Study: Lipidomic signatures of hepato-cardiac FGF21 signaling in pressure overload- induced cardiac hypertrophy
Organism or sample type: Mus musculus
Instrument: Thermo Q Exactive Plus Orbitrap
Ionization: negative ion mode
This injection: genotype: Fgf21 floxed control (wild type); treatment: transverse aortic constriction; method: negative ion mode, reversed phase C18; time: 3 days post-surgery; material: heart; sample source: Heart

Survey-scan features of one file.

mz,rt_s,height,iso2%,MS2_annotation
161.9124,978,5.8e5,-,
189.8604,978,5.3e5,-,
218.8752,978,3.5e5,-,
190.8583,979,3.0e6,-,
192.8554,979,2.0e6,-,
216.8797,979,1.4e6,-,
222.8838,979,8.1e5,-,
234.8196,979,5.2e5,-,
159.9744,979,5.1e5,-,
202.8563,979,3.2e5,-,
194.8524,979,3.2e5,-,
1403.9961,983,6.6e5,37,
1430.0125,985,2.9e5,49,
220.8867,995,9.4e5,-,
200.8580,997,7.4e6,-,
190.8583,997,4.7e6,-,
165.8362,997,3.5e6,-,
163.8391,997,3.5e6,-,
192.8554,997,3.1e6,-,
258.9009,997,2.2e6,5,
201.8581,997,1.7e6,2,
170.8321,997,1.2e6,50,
167.8332,997,1.1e6,-,
168.8351,997,7.5e5,-,
198.8635,997,7.4e5,-,
161.9124,997,5.9e5,-,
189.8605,997,5.8e5,-,
194.8524,997,5.0e5,-,
174.9550,997,4.8e5,-,
259.9010,997,4.7e5,-,
193.9258,997,4.2e5,-,
202.8563,997,4.0e5,-,
191.8575,997,3.6e5,-,
342.8556,997,2.9e5,-,
202.9388,997,2.9e5,-,
219.8747,998,1.0e6,-,
204.9396,998,3.8e5,-,
341.8580,998,2.9e5,-,
243.9529,999,1.2e6,-,
314.8659,1000,4.0e5,32,
199.8502,1003,3.6e5,-,
340.9408,1004,6.6e5,-,
171.8842,1016,1.6e6,-,
212.9102,1016,1.3e6,-,
170.8321,1016,1.1e6,46,
197.8513,1016,5.7e5,27,
194.8524,1016,5.4e5,-,
218.8752,1016,4.5e5,-,
173.8812,1016,4.4e5,-,
197.9623,1016,3.0e5,-,
190.8583,1017,4.9e6,-,
217.8776,1017,3.6e6,-,
192.8553,1017,3.3e6,-,
165.8361,1017,2.8e6,-,
163.8391,1017,2.8e6,-,
216.8797,1017,1.7e6,-,
219.8747,1017,1.2e6,-,
167.8332,1017,8.7e5,-,
168.8351,1017,6.9e5,-,
189.8605,1017,6.0e5,-,
198.8635,1017,5.1e5,-,
159.9744,1017,4.8e5,-,
195.8543,1017,4.2e5,-,
191.8575,1017,3.1e5,-,
218.8769,1017,3.1e5,83,
198.9034,1019,5.6e5,-,
244.8970,1019,2.5e6,-,
219.8747,1029,5.4e5,-,
219.8322,1033,4.2e5,-,
219.8747,1035,9.2e5,-,
340.9408,1035,5.9e5,-,
198.9034,1035,5.4e5,-,
234.8196,1035,3.2e5,-,
245.8946,1036,3.2e6,-,
190.8583,1036,2.9e6,-,
192.8554,1036,2.0e6,-,
216.8798,1036,1.4e6,-,
163.8391,1036,1.3e6,-,
165.8362,1036,1.2e6,-,
170.8321,1036,7.6e5,20,
189.8605,1036,4.5e5,-,
218.8752,1036,4.2e5,-,
167.8332,1036,4.0e5,-,
194.8525,1036,3.4e5,-,
191.8575,1036,3.0e5,-,
243.8993,1037,8.3e6,-,
258.9009,1037,9.3e5,-,
247.8922,1037,4.7e5,-,
258.9009,1052,6.9e5,-,
219.8747,1053,5.2e5,-,
201.8582,1054,4.3e5,-,
1258.1259,1104,3.4e5,48,
220.8868,1108,4.4e5,-,
195.8101,1119,1.6e6,-,
199.8041,1120,9.8e5,-,
197.8071,1121,2.2e6,-,
311.1693,1125,4.3e5,-,
153.8674,1125,3.1e5,-,
339.2006,1127,3.4e5,-,
325.1850,1129,5.6e5,-,C18H29O3S-
231.9314,1139,4.6e5,-,
170.8322,1139,9.4e5,-,
168.8351,1139,6.4e5,-,
172.8292,1139,4.7e5,-,
197.8514,1139,3.3e5,-,
397.8896,1142,3.2e5,-,
248.9605,1142,3.2e5,-,
340.9408,1146,7.2e5,6,
259.9010,1146,4.1e5,-,
312.8367,1146,3.6e5,-,
326.8888,1146,3.3e5,-,
215.8453,1148,5.3e5,-,
212.9101,1149,3.2e5,-,
202.8562,1149,4.3e5,-,
287.9038,1149,3.3e5,-,
258.9009,1150,2.9e6,-,
220.8867,1163,3.4e5,-,
